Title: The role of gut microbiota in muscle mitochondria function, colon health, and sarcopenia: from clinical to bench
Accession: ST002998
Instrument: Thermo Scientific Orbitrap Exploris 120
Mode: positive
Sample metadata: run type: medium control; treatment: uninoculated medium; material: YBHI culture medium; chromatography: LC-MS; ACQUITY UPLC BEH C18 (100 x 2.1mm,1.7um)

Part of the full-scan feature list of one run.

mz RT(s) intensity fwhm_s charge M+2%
457.3 299 2.4e5 4 - -
161.1 300 3.2e6 5 - -
257.2 300 1.1e6 8 - -
214.6 300 8.8e5 3 - -
473.3 300 7.5e5 3 1 -
256.2 300 6.6e5 4 - -
511.3 300 4.9e5 3 - -
272.2 300 4.6e5 8 1 -
428.3 300 4.0e5 4 - -
257.7 300 2.7e5 9 - -
282.7 300 2.5e5 7 - -
270.7 301 1.1e6 4 - -
386.2 301 1.1e6 3 1 -
144.1 301 2.5e5 5 - -
207.6 301 2.3e6 4 - -
414.2 301 2.2e6 4 1 -
341.2 301 8.5e5 5 1 -
301.7 301 7.2e5 3 - -
285.2 301 4.6e5 17 - -
199.6 301 3.4e5 4 - -
208.1 301 3.2e5 4 - -
215.6 302 1.3e6 5 - -
349.2 302 9.5e5 7 - -
333.2 302 5.5e5 3 - -
233.6 302 4.6e5 5 - -
459.7 302 4.2e5 3 - -
273.7 302 3.5e5 3 - -
523.2 302 2.7e5 3 - -
221.6 303 1.3e6 5 - -
402.3 303 8.4e5 7 1 -
187.1 303 8.0e5 5 - -
260.2 303 7.9e5 9 1 -
349.7 303 5.0e5 7 - -
271.6 303 3.1e5 4 - -
202.1 303 2.8e5 7 - -
216.1 303 2.6e5 5 - -
128.1 303 5.4e5 36 - -
194.1 304 6.7e5 34 - -
369.7 304 4.9e5 5 - -
237.2 304 3.0e5 9 - -
179.1 305 3.5e6 4 - -
250.1 305 8.4e5 5 - -
343.7 305 6.4e5 3 - -
193.6 305 4.6e5 4 - -
344.2 305 2.6e5 5 - -
219.6 305 2.4e5 5 - -
337.2 305 3.1e6 22 - -
236.1 305 8.0e5 7 - -
179.6 305 6.4e5 4 - -
461.3 305 4.7e5 4 - -
413.2 305 3.8e5 5 - -
277.7 305 3.4e5 4 - -
201.6 306 1.2e6 7 - -
222.1 306 9.1e5 4 - -
343.2 306 5.0e5 6 - -
126.1 306 4.8e5 43 - -
244.1 306 4.6e5 5 - -
146.1 306 4.0e5 45 - -
279.7 306 2.8e5 5 - -
443.3 306 2.7e5 4 - -
278.7 307 5.4e5 3 - -
229.1 307 3.5e5 5 - -
200.6 307 3.0e5 7 - -
369.2 308 2.8e6 5 1 -
222.6 308 1.3e6 9 - -
72.1 308 7.3e5 11 - -
249.2 308 6.7e5 5 - -
444.2 308 4.0e5 7 - -
125.1 308 3.0e5 30 - -
465.3 308 2.6e5 5 - -
301.2 308 2.4e5 5 - -
102.1 309 4.4e5 22 - -
202.6 309 4.1e5 6 - -
216.6 309 3.3e5 5 - -
362.7 309 3.1e5 3 - -
104.1 309 2.6e5 27 - -
302.2 310 2.1e6 5 1 4
313.2 310 2.1e6 5 - -
318.1 310 6.8e5 21 - -
313.7 310 6.7e5 4 - -
286.2 310 5.0e5 5 1 -
338.2 310 3.9e5 25 - -
144.6 310 3.6e5 5 - -
157.6 310 3.4e5 5 - -
233.1 311 1.1e6 15 - -
276.1 311 7.4e5 22 1 -
329.2 311 7.3e5 6 1 -
234.1 311 4.9e5 18 - -
223.1 311 3.8e5 9 - -
294.2 311 1.8e6 23 1 2
235.1 311 1.2e6 12 - -
280.1 311 7.6e5 21 - -
328.1 311 5.9e5 23 - -
271.7 311 4.6e5 5 - -
262.1 311 3.8e5 20 1 -
282.1 311 2.7e5 16 - -
214.0 314 4.8e5 14 - -
72.1 317 7.1e5 15 - -
